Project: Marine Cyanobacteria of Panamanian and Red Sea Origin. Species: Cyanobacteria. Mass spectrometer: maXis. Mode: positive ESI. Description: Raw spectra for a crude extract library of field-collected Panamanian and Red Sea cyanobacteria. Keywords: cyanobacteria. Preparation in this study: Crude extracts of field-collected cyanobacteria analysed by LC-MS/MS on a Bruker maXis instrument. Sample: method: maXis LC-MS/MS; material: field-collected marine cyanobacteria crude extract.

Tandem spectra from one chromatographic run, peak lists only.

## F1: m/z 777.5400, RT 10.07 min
115.0469:41,
287.1714:44,
390.3050:37,
397.2661:37,
400.2618:999,
401.2635:221,
402.2120:39,
402.2789:110,
403.1839:34,
403.2715:35,
418.2687:84,
463.2898:52,
463.3476:41,
777.5339:146

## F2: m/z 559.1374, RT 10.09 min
223.0619:91,
225.0595:49,
227.0474:98,
300.0655:63,
301.2112:113,
357.0652:62,
372.0969:71,
373.1096:107,
374.0903:71,
456.3835:52,
556.2665:60,
557.3141:61,
557.4653:82,
559.1306:999

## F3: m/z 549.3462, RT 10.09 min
145.1267:61,
161.0588:64,
163.0721:53,
213.2113:63,
313.2036:158,
331.2297:54,
355.0729:122,
377.1906:213,
438.2362:102,
528.5063:76,
546.3661:135,
547.2232:80,
547.4300:112,
549.3387:999

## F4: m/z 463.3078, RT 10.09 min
102.1350:84,
124.1010:88,
195.0586:81,
261.1832:81,
322.2696:106,
322.6731:88,
409.3570:64,
422.8511:84,
427.3507:71,
461.2939:198,
461.3503:69,
463.3022:999

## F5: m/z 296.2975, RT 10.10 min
121.0996:59,
137.1301:39,
145.1334:39,
150.1334:43,
153.1321:37,
239.2365:246,
240.2401:86,
245.2226:66,
256.1169:45,
257.2472:999,
258.2498:111,
275.2569:252,
294.2159:37,
296.2947:270

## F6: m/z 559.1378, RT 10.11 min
150.0554:48,
223.0636:72,
224.0642:51,
224.0912:35,
282.0570:35,
287.0114:37,
299.0666:46,
300.0651:41,
357.0656:90,
372.0967:44,
373.1037:69,
557.2978:38,
557.4034:53,
559.1306:999

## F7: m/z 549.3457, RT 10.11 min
147.1196:62,
161.1378:86,
189.0497:81,
225.0774:108,
237.1616:59,
281.0492:81,
299.0632:183,
313.2084:102,
342.0319:59,
371.1006:62,
489.3155:93,
490.3269:62,
507.3342:65,
549.3383:999

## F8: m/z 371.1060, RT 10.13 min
167.0561:169,
250.9667:114,
266.9984:324,
267.9975:128,
268.9786:352,
283.0324:102,
283.0453:97,
285.0100:433,
286.0137:139,
299.0626:168,
355.0702:999,
356.0734:325,
357.0657:250,
371.1028:227

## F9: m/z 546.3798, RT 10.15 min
132.0815:319,
133.0669:437,
161.0561:373,
179.0692:713,
225.0768:767,
226.0784:535,
243.0836:351,
325.0923:362,
355.2050:751,
377.1953:886,
437.2169:410,
467.3371:481,
489.3191:486,
546.3781:999

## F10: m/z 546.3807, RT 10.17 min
179.0701:207,
197.0829:186,
207.0652:302,
225.0768:382,
325.0863:197,
355.2210:253,
377.1924:517,
378.1949:256,
434.2526:291,
437.2148:369,
451.2823:183,
489.3130:191,
543.3770:202,
546.3742:999

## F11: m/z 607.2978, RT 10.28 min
205.1230:86,
250.2495:98,
327.2257:145,
460.2207:104,
484.1977:94,
533.2495:301,
534.2539:191,
535.2736:96,
578.2444:89,
603.3859:94,
604.4034:219,
605.3947:96,
605.4545:92,
607.2900:999

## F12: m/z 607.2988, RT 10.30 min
177.1621:161,
190.1618:170,
321.2134:140,
327.2304:267,
339.2187:197,
355.2282:141,
461.2311:223,
505.2191:144,
519.2389:159,
533.2546:999,
534.2569:385,
535.2704:557,
536.2744:169,
578.2329:135
